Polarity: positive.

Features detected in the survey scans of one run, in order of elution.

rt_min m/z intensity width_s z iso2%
3.59 327.190 1.9e1 4 - -
3.60 436.152 7.6e1 4 - -
3.60 607.553 7.5e1 3 - -
3.60 608.558 5.7e1 4 - -
3.60 634.010 5.1e1 3 - -
3.60 614.097 3.8e1 4 - -
3.60 461.080 1.8e1 4 - -
3.61 603.078 6.4e1 3 - -
3.61 597.105 5.5e1 5 - -
3.61 681.017 3.5e1 4 - -
3.61 338.530 2.8e1 3 - -
3.62 130.164 2.4e1 3 - -
3.64 436.148 7.6e1 5 - -
3.64 178.058 2.4e1 3 - -
3.65 141.961 3.3e1 15 - -
3.65 382.223 1.8e1 5 - -
3.66 727.152 5.9e1 4 - -
3.66 111.026 2.5e1 4 - -
3.66 565.115 2.4e1 6 - -
3.66 611.119 2.0e1 5 - -
3.67 444.184 6.7e1 3 - -
3.67 347.058 1.5e1 4 - -
3.69 128.957 3.8e1 9 - -
3.69 280.076 3.5e1 4 - -
3.69 487.860 2.2e1 3 - -
3.70 147.047 5.0e1 3 - -
3.70 317.204 1.4e1 4 - -
3.71 401.137 7.7e1 3 - -
3.71 616.218 2.8e1 3 - -
3.72 743.133 8.0e1 2 - -
3.73 420.227 4.1e1 3 - -
3.74 128.952 4.1e1 9 - -
3.74 728.153 1.7e1 3 - -
3.75 141.964 3.2e1 6 - -
3.75 158.005 3.0e1 14 - -
3.77 743.149 7.7e1 5 - -
3.79 582.638 8.0e1 3 - -
3.80 607.557 6.2e1 2 - -
3.80 1183.164 4.2e1 5 - -
3.80 615.096 2.4e1 6 - -
3.81 597.102 6.9e1 9 - -
3.81 608.565 5.2e1 5 - -
3.81 1217.116 3.9e1 6 - -
3.81 1794.160 3.7e1 5 - -
3.81 585.992 2.5e1 4 - -
3.81 1164.179 2.5e1 4 - -
3.81 1218.090 2.2e1 5 - -
3.81 1199.149 1.7e1 4 - -
3.82 619.051 3.6e1 4 - -
3.82 675.036 2.2e1 5 - -
3.83 102.017 1.4e1 8 - -
3.84 609.071 4.7e1 5 - -
3.84 924.556 1.6e1 5 - -
3.85 635.028 5.8e1 5 - -
3.85 388.331 1.5e1 3 - -
3.86 603.086 7.7e1 6 - -
3.86 988.242 5.1e1 4 - -
3.86 595.106 4.8e1 3 - -
3.86 986.207 1.9e1 5 - -
3.87 1726.274 8.4e1 2 - -
3.87 1200.112 2.6e1 4 - -
3.87 1779.193 1.4e1 3 - -
3.88 593.058 2.6e1 2 - -
3.89 601.068 2.4e1 4 - -
3.89 592.566 1.8e1 4 - -
3.91 1175.201 4.1e1 3 - -
3.91 1785.290 3.0e1 3 - -
3.91 758.136 2.4e1 4 - -
3.92 1885.195 5.5e1 3 - -
3.92 667.037 5.1e1 5 - -
3.92 434.250 4.1e1 3 - -
3.92 1272.108 2.0e1 4 1 -
3.92 663.029 1.8e1 2 - -
3.93 627.108 7.2e1 4 - -
3.93 649.064 4.8e1 4 - -
3.93 615.890 4.4e1 2 - -
3.93 626.113 1.6e1 3 - -
3.94 333.023 3.0e1 5 - -
3.94 349.116 1.6e1 7 - -
3.94 611.513 1.4e1 3 - -
3.96 640.220 8.3e1 4 - -
3.96 787.143 7.0e1 4 - -
3.97 158.000 2.4e1 8 - -
3.97 727.151 8.1e1 2 1 -
3.97 141.960 3.2e1 9 - -
3.98 175.146 6.3e1 3 - -
3.98 552.263 3.8e1 4 - -
3.98 423.128 2.5e1 3 - -
4.01 111.022 2.7e1 9 - -
4.01 394.178 1.5e1 4 - -
4.02 186.955 2.9e1 6 - -
4.02 380.169 1.6e1 3 - -
4.03 191.142 8.3e1 2 - -
4.03 158.963 7.0e1 10 - -
4.03 592.210 4.2e1 3 - -
4.03 352.151 3.4e1 3 - -
4.03 130.008 1.5e1 11 - -
4.04 416.210 4.8e1 3 - -
4.04 158.003 3.2e1 11 - -
4.05 659.045 2.6e1 3 - -
4.07 956.049 7.9e1 2 - -
4.07 452.190 3.0e1 5 - -
4.08 481.952 2.1e1 4 - -
4.08 731.996 4.9e1 3 - -
4.09 304.154 4.9e1 3 - -
4.09 434.991 2.3e1 3 - -
4.11 950.028 2.1e1 2 - -
4.12 151.039 6.6e1 3 - -
4.12 169.044 2.9e1 3 - -
4.15 1747.188 5.4e1 4 - -
4.15 1168.127 1.8e1 3 - -
4.16 569.135 6.0e1 4 - -
4.16 619.012 5.3e1 4 - -
4.16 588.090 3.8e1 5 - -
4.16 564.296 2.8e1 4 - -
4.16 1186.115 2.7e1 4 1 -
4.17 1151.172 6.5e1 4 - -
4.17 664.023 6.2e1 4 - -
4.17 592.073 5.6e1 4 - -
4.17 665.028 4.8e1 2 - -
4.17 592.560 4.6e1 2 1 -
4.17 591.569 3.5e1 2 - -
4.17 232.184 1.9e1 3 - -
4.19 613.101 2.4e1 6 - -
4.19 159.102 7.4e1 3 - -
4.19 181.048 6.2e1 3 - -
4.20 158.961 7.4e1 8 - -
4.20 130.971 4.3e1 26 - -
4.20 130.008 1.4e1 15 - -
4.22 128.955 3.2e1 16 - -
4.22 177.051 3.1e1 3 - -
4.22 141.960 3.0e1 12 - -
4.22 655.143 2.0e1 3 - -
4.23 757.147 6.7e1 4 - -
4.23 612.120 4.8e1 4 - -
4.25 186.959 2.3e1 3 - -
4.25 154.988 1.8e1 4 - -
4.25 787.139 1.6e1 3 - -
4.25 235.541 2.8e1 2 - -
4.25 481.097 2.4e1 3 - -
4.25 625.122 2.2e1 3 - -
4.25 450.073 1.8e1 4 - -
4.27 1213.150 4.6e1 4 - -
4.27 757.157 2.9e1 3 - -
4.28 595.693 8.4e1 3 - -
4.28 325.028 2.2e1 3 - -
4.29 1784.313 7.8e1 2 - -
4.29 1189.208 7.5e1 3 - -
4.29 1211.191 7.4e1 3 - -
4.29 1836.221 5.9e1 3 - -
4.29 528.997 4.7e1 3 - -
4.29 652.042 1.7e1 4 - -
4.30 636.190 5.2e1 3 - -
4.30 653.048 2.2e1 4 - -
4.30 435.200 2.9e1 4 - -
4.30 694.018 1.5e1 4 - -
4.32 577.112 6.4e1 2 - -
4.33 787.154 3.3e1 2 - -
4.33 666.152 3.3e1 3 - -
4.34 778.300 1.5e1 2 - -
4.35 611.125 6.6e1 7 - -
4.35 579.121 5.2e1 4 - -
4.35 130.966 4.6e1 10 - -
4.35 817.152 3.4e1 3 - -
4.35 359.206 2.1e1 4 - -
4.36 741.144 8.6e1 3 - -
4.36 130.969 4.7e1 7 - -
4.36 158.960 8.5e1 11 - -
4.37 102.021 1.4e1 5 - -
4.38 779.111 8.0e1 2 1 -
4.38 536.190 7.4e1 3 - -
4.38 197.076 6.8e1 3 - -
4.38 105.038 5.5e1 3 - -
4.38 202.089 3.1e1 4 - -
4.39 518.186 6.1e1 4 - -
4.39 813.038 2.8e1 4 - -
4.39 147.044 2.6e1 3 - -
4.41 1435.145 5.2e1 3 - -
4.41 1464.147 3.6e1 4 - -
4.41 1466.155 3.1e1 3 - -
4.41 340.033 2.4e1 5 - -
4.42 819.121 8.2e1 3 1 20
4.42 1249.228 6.7e1 2 - -
4.42 1574.250 5.3e1 2 - -
4.42 1873.314 4.8e1 3 - -
4.42 373.218 4.7e1 3 - -
4.42 785.129 4.6e1 3 - -
4.42 841.059 4.5e1 4 - -
4.43 801.108 4.9e1 3 - -
4.43 657.115 3.5e1 3 - -
4.46 796.850 2.1e1 3 - -
4.47 579.131 7.4e1 4 - -
4.47 804.350 2.6e1 4 - -
4.47 155.031 2.1e1 4 - -
4.47 804.700 1.8e1 3 - -
4.47 130.009 1.8e1 11 - -
4.47 141.962 3.4e1 19 - -
4.47 158.004 3.1e1 5 - -
4.48 102.016 1.5e1 5 - -
4.49 736.682 6.6e1 4 3 -
